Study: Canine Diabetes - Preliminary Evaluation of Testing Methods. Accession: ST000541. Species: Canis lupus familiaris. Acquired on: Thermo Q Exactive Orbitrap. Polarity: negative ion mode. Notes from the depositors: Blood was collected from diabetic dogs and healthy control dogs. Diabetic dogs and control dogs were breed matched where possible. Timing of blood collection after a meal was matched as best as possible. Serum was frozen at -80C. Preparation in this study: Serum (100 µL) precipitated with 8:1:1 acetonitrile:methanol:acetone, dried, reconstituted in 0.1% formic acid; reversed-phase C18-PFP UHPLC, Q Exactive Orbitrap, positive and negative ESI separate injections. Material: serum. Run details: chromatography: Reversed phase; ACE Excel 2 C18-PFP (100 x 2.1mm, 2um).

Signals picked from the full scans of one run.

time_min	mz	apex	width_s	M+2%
0.86	162.9119	4.9e4	5	-
0.86	289.0698	4.8e4	8	-
0.86	170.9444	4.5e4	5	-
0.86	88.9012	4.4e4	8	-
0.86	198.8884	3.6e4	5	-
0.86	142.0144	3.2e4	11	-
0.86	130.0511	3.2e4	5	-
0.87	271.0514	2.7e5	2	-
0.87	347.0749	1.4e5	6	-
0.87	148.9546	1.2e5	6	-
0.87	143.0462	1.1e5	3	-
0.87	115.0149	1.0e5	5	-
0.87	245.0058	8.7e4	3	-
0.87	132.9673	8.0e4	3	-
0.87	233.0253	7.9e4	3	-
0.87	271.0085	7.1e4	2	-
0.87	231.9552	6.2e4	5	-
0.87	252.9068	6.0e4	5	-
0.87	112.0040	5.8e4	24	-
0.87	280.9969	5.7e4	2	-
0.87	146.0097	5.6e4	8	-
0.87	349.0722	4.7e4	5	-
0.87	261.0427	4.7e4	6	-
0.87	189.9993	4.4e4	22	-
0.87	114.0277	3.9e4	17	-
0.87	99.0198	3.6e4	9	-
0.87	232.0262	3.5e4	5	-
0.87	340.9374	3.5e4	5	-
0.87	141.0305	3.3e4	12	-
0.88	194.9968	3.6e5	5	-
0.88	387.1142	3.5e5	4	-
0.88	287.0519	1.5e5	4	-
0.88	401.0936	1.4e5	5	-
0.88	159.0775	1.2e5	3	-
0.88	357.1042	1.2e5	4	-
0.88	267.0719	9.5e4	6	-
0.88	341.1087	8.5e4	7	-
0.88	243.0541	7.3e4	3	-
0.88	337.0950	7.1e4	5	-
0.88	125.0357	5.8e4	8	-
0.88	311.0985	5.5e4	4	-
0.88	120.0020	4.7e4	4	-
0.88	101.0072	3.9e4	19	-
0.88	268.9527	3.2e4	5	-
0.90	216.9922	4.2e5	3	-
0.90	173.0025	3.9e5	3	-
0.90	150.0231	1.4e5	3	-
0.90	177.0040	1.0e5	5	-
0.90	367.1059	9.0e4	3	-
0.90	388.0435	8.9e4	3	-
0.90	133.9917	8.2e4	3	-
0.90	291.0331	6.8e4	5	-
0.90	144.9916	3.2e4	8	-
0.90	270.9077	3.2e4	5	-
0.91	160.0615	4.6e5	4	-
0.91	133.0811	4.1e5	3	-
0.91	312.9426	3.5e5	7	-
0.91	198.0496	3.4e5	3	-
0.91	118.9421	1.9e5	8	-
0.91	166.0388	1.7e5	3	-
0.91	134.0282	1.3e5	3	-
0.91	418.9029	1.0e5	6	-
0.91	186.9554	9.5e4	4	-
0.91	364.0999	7.5e4	3	-
0.91	203.1037	6.8e4	3	-
0.91	117.0304	6.5e4	3	-
0.91	190.0179	5.9e4	3	-
0.91	198.9857	5.9e4	3	-
0.91	320.9141	5.8e4	6	-
0.91	424.9199	5.7e4	6	-
0.91	110.0247	5.6e4	22	-
0.91	179.9868	3.7e4	6	-
0.91	149.0027	3.7e4	3	-
0.91	74.0242	3.7e4	5	-
0.92	145.0982	4.9e5	4	-
0.92	256.0915	4.3e5	4	-
0.92	224.0806	4.2e5	4	-
0.92	246.0626	3.3e5	3	-
0.92	300.0813	2.8e5	3	-
0.92	243.0275	1.7e5	3	-
0.92	226.0775	1.4e5	3	-
0.92	290.0878	1.1e5	4	-
0.92	152.9786	1.1e5	6	-
0.92	194.9273	1.0e5	6	-
0.92	286.0694	9.2e4	5	-
0.92	130.9986	8.7e4	4	-
0.92	253.0569	8.6e4	4	-
0.92	380.0834	8.1e4	3	-
0.92	141.0671	7.1e4	3	-
0.92	245.0253	6.4e4	3	-
0.92	186.0884	5.9e4	3	-
0.92	220.0827	5.5e4	3	-
0.92	92.0251	5.1e4	19	-
0.92	214.9806	4.6e4	4	-
0.92	160.9622	4.1e4	2	-
0.93	112.0516	2.5e5	3	-
0.93	138.0561	2.1e5	2	-
0.93	158.0400	1.2e5	4	-
0.93	308.0530	6.9e4	5	-
0.93	171.0775	6.3e4	5	-
0.93	162.0409	5.8e4	5	-
0.93	170.9912	5.2e4	5	-
0.93	154.9741	4.0e4	4	-
0.95	264.1086	3.4e5	4	-
0.95	210.9827	1.8e5	3	-
0.95	182.0570	9.7e4	4	-
0.95	299.0983	6.3e4	10	-
0.95	295.0304	4.9e4	3	-
0.95	126.0310	4.0e4	3	-
0.96	293.0513	4.9e5	3	-
0.96	280.1399	4.2e5	3	-
0.96	142.9986	3.9e5	3	-
0.96	311.0620	3.7e5	3	-
0.96	99.0085	3.3e5	5	-
0.96	348.0598	2.8e5	5	-
0.96	263.0043	2.6e5	3	-
0.96	367.2083	2.1e5	3	-
0.96	362.0705	2.1e5	4	-
0.96	274.0908	2.0e5	4	-
0.96	368.0834	2.0e5	3	-
0.96	219.0145	1.7e5	4	-
0.96	111.0087	1.6e5	5	-
0.96	662.2986	1.5e5	3	-
0.96	247.0629	1.3e5	4	-
0.96	357.1795	1.3e5	3	-
0.96	447.1754	8.5e4	3	-
0.96	318.0805	8.3e4	4	-
0.96	468.0304	8.3e4	4	-
0.96	237.0252	7.8e4	3	-
0.96	452.0660	7.4e4	4	-
0.96	248.1137	7.4e4	3	-
0.96	264.0618	7.1e4	4	-
0.96	613.1706	6.9e4	3	-
0.96	368.1189	6.9e4	3	-
0.96	509.1657	6.8e4	3	-
0.96	336.0610	6.3e4	3	-
0.96	214.0696	4.6e4	6	-
0.96	370.0987	3.6e4	6	-
0.97	334.1984	3.7e5	3	-
0.97	194.0491	2.4e5	3	-
0.97	89.0096	1.8e5	23	-
0.97	151.0071	1.3e5	5	-
0.97	231.0121	1.3e5	6	-
0.97	263.0885	8.2e4	2	-
0.97	176.9936	8.1e4	6	-
0.97	211.0666	7.1e4	4	-
0.97	245.0412	6.3e4	3	-
0.97	217.0827	4.7e4	4	-
0.97	178.0436	4.6e4	8	-
0.97	277.9952	4.2e4	4	-
0.97	458.1154	3.9e4	3	-
0.97	315.1174	3.7e4	5	-
0.97	174.0901	3.2e4	5	-
0.99	241.0806	3.5e5	4	-
0.99	102.0194	2.9e5	5	-
0.99	307.0533	2.4e5	3	-
0.99	187.0224	1.9e5	6	-
0.99	285.0701	1.7e5	3	-
0.99	89.0108	1.5e5	10	-
0.99	155.8743	1.2e5	12	-
0.99	231.0517	1.1e5	4	-
0.99	303.0513	6.8e4	3	-
0.99	112.0404	3.8e4	14	-
0.99	233.0491	3.8e4	2	-
1.00	155.0020	3.5e5	4	-
1.00	178.8808	1.6e5	5	-
1.00	188.0676	1.4e5	3	-
1.00	278.0629	1.2e5	3	-
1.00	124.0075	1.1e5	4	-
1.00	145.0618	8.6e4	4	-
1.00	235.0095	8.3e4	5	-
1.00	253.0344	7.6e4	3	-
1.00	280.1039	6.6e4	5	-
1.00	217.0163	5.9e4	6	-
1.00	248.9927	5.2e4	5	-
1.00	238.9840	4.3e4	2	-
1.00	204.0514	4.2e4	4	-
1.00	198.0246	3.9e4	5	-
1.01	183.8482	1.8e5	9	-
1.01	135.9710	1.3e5	3	-
1.01	185.8452	1.2e5	9	-
1.01	291.0214	9.4e4	3	-
1.01	180.8793	8.0e4	7	-
1.01	231.9782	4.8e4	11	-
1.01	139.0150	4.7e4	3	-
1.01	189.0042	4.0e4	4	-
1.03	201.1357	4.5e5	3	-
1.03	256.9906	3.7e5	4	-
1.03	118.0510	1.9e5	3	-
1.03	199.8050	1.2e5	6	-
1.03	201.0264	1.1e5	3	-
1.03	88.9007	7.9e4	5	-
1.03	210.0884	7.3e4	3	-
1.03	112.9373	5.0e4	4	-
1.03	176.9616	4.2e4	12	-
1.03	208.9466	3.6e4	11	-
1.04	88.9647	1.7e5	9	-
1.04	190.0721	1.7e5	4	-
1.04	253.0564	7.2e4	4	-
1.04	243.0275	6.4e4	4	-
